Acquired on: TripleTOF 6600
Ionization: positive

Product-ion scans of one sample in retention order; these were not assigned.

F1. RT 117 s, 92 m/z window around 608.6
strong (>30%): 500.846 501.846 559.893 560.894
medium (5-30%): 355.067 441.798 454.838 454.872 456.837 467.882 498.852 502.845 511.894 513.889 518.858 537.661 557.900 561.891 618.940
weak (<5%): 514.886 562.887 619.949

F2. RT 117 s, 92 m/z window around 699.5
strong (>30%): 430.082 445.799 510.673 533.906 540.908 554.773 562.800 563.647 565.678 572.796 577.754 580.810 584.797 598.558 598.739 602.745 602.795 630.672 641.747 647.744 671.958 679.606

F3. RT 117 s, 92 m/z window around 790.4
strong (>30%): 490.794 496.819 518.816 524.649 550.649 557.601 559.735 573.581 592.579 597.706 603.813 605.566 619.832 629.587 646.596 654.808 656.619 657.781 664.825 675.580 710.571 745.736

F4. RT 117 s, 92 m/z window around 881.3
strong (>30%): 533.695 554.694 579.856 627.650 648.713 670.621 676.569 697.514 700.741 710.530 737.680 746.603 753.661 759.758 760.611 778.552 780.613 795.598 816.660 840.436 873.393 879.449

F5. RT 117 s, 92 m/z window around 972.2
strong (>30%): 612.563 621.620 645.579 648.736 653.786 655.644 665.992 684.729 699.574 701.727 705.598 709.781 714.447 719.499 740.635 766.450 766.580 793.627 812.635 848.685 852.617 876.583

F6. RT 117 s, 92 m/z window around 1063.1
strong (>30%): 645.774 690.640 712.551 759.516 765.583 770.659 779.687 784.584 787.492 800.577 803.661 813.426 819.539 819.601 836.678 844.471 845.503 853.515 857.368 861.357 895.678 952.565

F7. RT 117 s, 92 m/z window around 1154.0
strong (>30%): 648.809 783.570 786.572 797.578 801.734 802.587 816.569 829.518 834.640 841.536 854.637 860.512 868.610 873.391 878.574 917.580 920.624 927.421 932.521 1010.163 1049.279 1051.545

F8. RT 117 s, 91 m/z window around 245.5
strong (>30%): 207.029 223.061 267.060 281.049
medium (5-30%): 141.956 149.021 160.987 202.014 205.084 206.031 208.032 217.105 224.062 225.054 249.050 268.061 279.154 282.048 283.050 289.044 293.239 299.059

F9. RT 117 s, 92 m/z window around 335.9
strong (>30%): 281.049 297.080 306.171
medium (5-30%): 282.049 283.046 293.240 298.080 299.066 307.176 307.215
weak (<5%): 308.085 308.171 315.223

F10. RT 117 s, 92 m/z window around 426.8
strong (>30%): 122.078 149.020 267.060 341.017 367.802 404.204 419.180 426.078 432.879 441.798 445.793 449.791
medium (5-30%): 255.195 318.922 371.785 399.343 413.800 420.184 429.081 440.235 440.740 445.113

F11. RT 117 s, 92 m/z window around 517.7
strong (>30%): 441.797 442.802 445.791 459.810
medium (5-30%): 281.050 371.806 439.802 443.798 446.787 447.794 449.795 449.903 454.845 457.816 460.808 463.801 477.819 494.905 500.850 501.848 503.106 553.214

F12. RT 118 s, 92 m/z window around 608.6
strong (>30%): 500.843 501.846 559.893 560.899
medium (5-30%): 441.790 452.846 454.836 454.864 455.844 467.883 477.674 498.845 502.844 511.887 513.891 514.889 515.891 518.862 519.858 557.898 561.892 562.897

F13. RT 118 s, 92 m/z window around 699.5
strong (>30%): 443.802 505.789 538.763 555.672 555.721 558.928 566.762 568.867 582.571 585.713 592.674 597.672 598.749 603.597 613.942 615.664 617.704 617.797 622.581 623.581 665.332 696.787

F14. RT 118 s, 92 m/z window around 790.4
strong (>30%): 482.633 502.869 507.819 514.790 564.824 568.702 581.650 585.672 590.629 593.674 604.597 605.866 625.627 638.601 647.686 654.811 661.637 668.933 673.829 690.579 705.679 753.706

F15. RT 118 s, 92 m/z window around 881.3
strong (>30%): 572.776 601.694 611.588 640.775 682.460 707.706 710.805 713.626 716.703 720.645 734.563 753.442 753.667 756.708 763.612 770.570 771.567 782.620 879.454 879.468 880.481 901.340

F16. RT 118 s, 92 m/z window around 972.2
strong (>30%): 441.797 622.695 657.741 658.738 660.765 667.680 691.518 695.518 696.648 725.660 729.759 744.502 751.673 762.735 763.599 767.875 784.547 785.662 833.476 842.632 849.458 951.605

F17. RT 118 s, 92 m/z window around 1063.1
strong (>30%): 613.659 732.640 752.701 756.693 781.606 803.769 806.593 808.626 818.621 820.794 821.531 865.453 874.560 883.551 891.335 903.656 920.524 921.745 923.449 942.361 956.663 970.515

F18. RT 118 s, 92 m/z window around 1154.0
strong (>30%): 681.565 713.787 748.685 761.578 763.480 773.591 806.597 812.679 839.762 863.458 866.444 876.889 877.783 926.524 935.648 941.583 947.434 948.331 971.712 1000.410 1021.690 1192.290

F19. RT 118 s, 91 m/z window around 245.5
strong (>30%): 207.029 223.061 249.051 267.061 281.047
medium (5-30%): 141.955 149.021 160.986 202.013 205.081 206.030 208.032 208.998 217.105 224.060 225.053 268.061 279.155 282.049 283.046 289.042 293.240

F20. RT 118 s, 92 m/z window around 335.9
strong (>30%): 281.049 297.081 306.171
medium (5-30%): 282.050 283.047 293.242 298.080 299.067 307.177 307.217 308.086 315.222
weak (<5%): 308.172

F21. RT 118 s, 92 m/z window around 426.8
strong (>30%): 341.017 371.790 399.347 404.207 406.219 413.805 419.180 426.080 440.241 441.800 445.116
medium (5-30%): 122.078 267.063 359.785 420.189 429.085 430.894 434.879 440.747 445.787 449.785 472.270

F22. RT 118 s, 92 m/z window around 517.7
strong (>30%): 441.796 442.798 445.794 459.807
medium (5-30%): 281.050 371.791 404.784 415.041 439.797 439.820 443.798 444.792 446.791 447.797 453.730 454.845 457.806 460.816 461.812 462.807 500.843 559.905

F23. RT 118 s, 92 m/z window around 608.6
strong (>30%): 454.839 500.847 559.896 560.896
medium (5-30%): 355.062 441.792 442.793 455.839 456.845 467.884 468.877 498.849 501.846 502.842 513.885 513.912 557.899 558.899 561.893 562.888 577.902 618.941

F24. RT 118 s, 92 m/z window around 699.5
strong (>30%): 447.766 477.820 521.681 535.713 553.656 555.661 575.825 581.797 589.698 593.714 595.676 597.655 599.549 600.699 604.856 610.809 614.661 623.789 629.666 632.642 635.782 638.033

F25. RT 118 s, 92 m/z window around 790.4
strong (>30%): 474.890 531.747 558.741 567.762 581.829 598.823 601.742 634.709 639.646 643.684 646.576 649.691 661.784 668.929 675.815 678.628 680.652 686.568 686.685 696.676 703.517 711.530

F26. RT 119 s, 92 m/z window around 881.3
strong (>30%): 560.564 577.667 579.738 599.654 621.699 622.869 652.711 674.638 705.519 712.846 732.655 741.496 745.750 747.905 748.623 764.550 766.703 784.595 818.481 879.509 881.481 902.439

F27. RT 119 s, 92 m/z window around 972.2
strong (>30%): 616.873 628.766 636.633 641.593 648.518 671.751 699.678 713.678 715.587 732.796 742.588 759.655 781.656 805.651 807.519 824.643 825.845 840.495 847.370 877.472 912.760 967.943

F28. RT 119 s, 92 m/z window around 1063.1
strong (>30%): 626.602 679.836 695.631 707.669 725.553 727.741 728.515 761.518 786.510 794.644 796.470 802.697 815.704 829.597 830.530 831.414 837.603 865.422 871.556 886.627 894.504 924.314

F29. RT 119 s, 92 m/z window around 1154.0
strong (>30%): 594.599 712.735 739.611 803.501 814.654 816.471 850.633 858.596 890.547 904.659 912.431 915.437 928.428 931.314 931.816 934.549 939.464 945.136 945.526 992.466 1026.490 1047.578

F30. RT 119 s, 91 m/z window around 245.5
strong (>30%): 207.029 223.062 249.050 267.060 281.047 293.241
medium (5-30%): 141.956 149.019 160.985 202.014 205.081 206.030 208.999 217.104 224.061 225.053 268.063 279.156 282.048 283.048 289.042 299.057

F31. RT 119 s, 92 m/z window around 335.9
strong (>30%): 281.049 297.080 306.171
medium (5-30%): 160.130 282.049 283.045 293.241 298.080 299.068 300.066 307.175 307.217 308.087 315.221 355.066 371.097
weak (<5%): 305.006 308.172

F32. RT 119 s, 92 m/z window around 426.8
strong (>30%): 341.012 371.793 399.343 404.204 406.224 419.178 429.084 430.883 440.237 440.743 441.798 442.798 445.119 445.788 446.111 449.785 472.273
medium (5-30%): 122.078 267.062 305.008 426.081 442.049

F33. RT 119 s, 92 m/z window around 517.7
strong (>30%): 441.796 442.798
medium (5-30%): 371.795 439.802 443.799 445.789 446.788 449.788 454.837 459.810 460.814 463.806 498.850 500.849 501.842 559.892
weak (<5%): 372.794 444.791 445.818 455.836 488.821 514.892

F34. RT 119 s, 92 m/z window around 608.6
strong (>30%): 454.846 500.845 501.844 559.898 560.894
medium (5-30%): 441.796 455.841 498.855 502.845 513.888 514.890 515.893 557.894 561.892 562.892 577.907
weak (<5%): 456.834 472.858 518.853

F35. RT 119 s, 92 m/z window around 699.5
strong (>30%): 470.933 509.706 516.855 517.893 540.684 540.833 564.151 569.724 571.734 573.620 576.636 583.863 584.812 593.681 596.671 603.718 610.929 614.682 622.760 628.878 637.623 665.343

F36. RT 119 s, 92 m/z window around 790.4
strong (>30%): 516.766 518.836 525.726 536.632 551.653 555.590 585.636 590.696 590.855 591.660 600.827 603.670 603.835 605.751 608.768 609.696 628.809 647.525 661.632 681.605 683.671 701.695

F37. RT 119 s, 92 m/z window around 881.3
strong (>30%): 485.756 497.752 571.660 579.655 618.748 626.614 647.643 694.537 704.791 710.829 719.828 723.844 733.661 743.581 747.517 749.515 765.659 801.618 879.460 879.483 880.508 901.450

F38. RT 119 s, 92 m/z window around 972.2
strong (>30%): 355.076 521.812 592.723 605.688 613.770 628.539 655.846 700.529 704.661 712.566 732.704 734.585 747.592 767.595 776.641 784.653 787.691 838.460 849.494 885.512 889.326 940.418

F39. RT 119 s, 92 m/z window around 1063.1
strong (>30%): 675.651 710.856 723.539 760.435 792.590 799.655 815.523 817.419 817.525 827.527 828.761 833.423 842.562 843.659 849.536 856.635 868.606 877.441 880.492 880.613 882.297 976.363

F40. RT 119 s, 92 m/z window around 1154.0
strong (>30%): 716.618 755.615 762.429 835.539 859.430 863.390 867.692 872.547 887.553 908.653 912.420 918.477 923.534 927.448 930.654 944.293 949.422 949.676 987.761 1018.458
medium (5-30%): 873.615 898.439

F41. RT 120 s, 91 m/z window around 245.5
strong (>30%): 207.030 223.061 249.050 267.060 281.048 293.240
medium (5-30%): 141.956 149.019 160.986 202.013 205.082 206.029 208.997 224.063 225.057 236.645 268.061 279.156 282.047 283.045 286.143 289.040

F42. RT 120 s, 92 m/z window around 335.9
strong (>30%): 281.049 293.241 297.080 306.170
medium (5-30%): 160.131 282.048 283.046 294.244 298.079 299.067 300.064 307.177 307.219 308.084 315.221 316.226 336.118 355.066 371.097
weak (<5%): 305.009

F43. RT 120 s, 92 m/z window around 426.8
strong (>30%): 341.016 371.794 385.807 399.347 404.206 406.223 413.806 415.798 419.176 426.082 429.086 431.812 441.799 445.117 445.792 449.782 472.273
medium (5-30%): 267.060 311.023 404.784 440.259 446.793

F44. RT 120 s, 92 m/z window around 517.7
strong (>30%): 441.798 442.796 445.792
medium (5-30%): 281.051 371.796 439.800 443.796 444.801 446.794 447.789 449.788 454.844 459.808 460.806 467.854 468.717 478.834 500.846 501.849 559.892 560.891
weak (<5%): 413.804

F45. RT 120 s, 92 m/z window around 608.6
strong (>30%): 500.848 501.844 559.896 560.891
medium (5-30%): 441.798 454.841 467.888 498.852 502.847 513.887 513.915 514.893 518.852 557.899 561.890
weak (<5%): 355.066 455.836

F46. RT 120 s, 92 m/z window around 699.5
strong (>30%): 476.744 512.792 524.672 528.716 544.635 553.682 555.724 556.722 557.659 560.607 568.661 573.652 580.703 581.924 582.660 594.665 596.657 597.672 612.735 618.720 625.815 627.882

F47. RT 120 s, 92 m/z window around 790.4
strong (>30%): 498.895 538.691 540.680 557.751 558.795 563.832 573.803 582.720 588.639 596.799 601.626 606.653 611.521 612.716 618.727 639.772 646.488 666.753 684.670 703.662 720.632 730.382

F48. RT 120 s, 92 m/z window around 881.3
strong (>30%): 515.760 579.918 596.781 612.572 650.638 665.734 687.788 687.852 701.577 734.484 736.699 743.764 751.561 770.658 780.659 790.561 794.481 806.694 879.451 879.472 921.973 922.019

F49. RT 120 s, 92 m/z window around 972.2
strong (>30%): 155.081 563.695 568.815 597.769 640.734 662.687 665.729 693.689 700.791 705.545 707.577 717.747 727.814 744.592 751.573 767.632 773.423 780.789 794.576 796.505 817.725 882.762

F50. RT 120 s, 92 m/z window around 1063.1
strong (>30%): 610.769 655.589 694.615 700.746 711.601 727.600 763.631 783.560 793.601 822.675 831.598 862.381 867.536 873.660 876.554 890.505 905.654 917.569 968.628 982.921 1018.859 1061.592

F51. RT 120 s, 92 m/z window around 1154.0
strong (>30%): 684.708 732.651 738.015 763.682 769.645 777.602 794.531 804.585 807.410 835.624 838.373 863.545 890.607 900.406 911.527 924.373 941.266 947.548 948.614 956.559 974.735 1015.303

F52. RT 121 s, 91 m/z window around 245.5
strong (>30%): 207.030 223.060 267.061 281.050 293.241
medium (5-30%): 141.956 149.021 160.131 160.986 202.013 205.081 206.028 208.032 224.063 225.057 236.641 249.050 268.063 279.157 282.050 283.047 289.041

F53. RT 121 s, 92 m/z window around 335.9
strong (>30%): 281.049 293.241 297.081 315.223
medium (5-30%): 160.129 282.049 283.045 294.243 298.080 299.067 300.063 306.169 307.219 308.086 316.224 336.115 355.065 371.100
weak (<5%): 300.122 301.136 307.170 347.190

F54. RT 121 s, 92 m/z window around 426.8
strong (>30%): 255.193 267.062 341.021 367.800 399.343 404.207 406.222 413.804 419.174 420.921 429.088 430.093 430.877 432.879 440.249 441.798 442.804 443.797 445.120 445.790 449.795 459.815

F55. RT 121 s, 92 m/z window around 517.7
strong (>30%): 441.798 442.798 445.792
medium (5-30%): 281.049 367.801 371.792 439.806 443.793 446.796 449.788 454.838 455.840 456.841 458.847 459.807 460.808 461.807 477.819 500.843 501.849 559.893
weak (<5%): 440.811

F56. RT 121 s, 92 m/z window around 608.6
strong (>30%): 454.841 500.846 501.848 559.893 560.895
medium (5-30%): 355.060 441.801 452.844 455.841 456.847 467.884 468.908 498.847 502.840 513.890 514.891 515.892 518.868 557.895 561.890 562.722
weak (<5%): 455.864

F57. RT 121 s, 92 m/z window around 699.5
strong (>30%): 441.804 443.894 486.937 523.576 524.849 535.699 539.723 540.871 548.614 550.777 560.776 567.663 571.760 585.660 597.650 598.646 599.659 606.739 610.657 627.738 637.746 664.652

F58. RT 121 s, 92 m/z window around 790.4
strong (>30%): 402.896 504.857 568.787 569.713 579.708 593.633 612.703 613.651 613.840 639.610 640.547 659.692 661.710 661.735 661.780 666.695 669.545 675.693 675.832 687.569 712.865 728.476

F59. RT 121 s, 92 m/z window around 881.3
strong (>30%): 591.895 600.769 601.957 609.781 656.585 658.600 664.549 671.725 676.915 681.001 684.557 693.581 696.979 703.512 703.781 730.578 739.678 744.587 747.635 749.634 772.662 879.481

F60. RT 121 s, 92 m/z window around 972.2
strong (>30%): 572.781 606.596 639.606 663.534 721.703 739.787 747.638 748.768 755.491 764.560 792.528 808.611 820.579 822.157 825.525 826.534 830.663 831.554 853.575 855.426 867.491 873.603
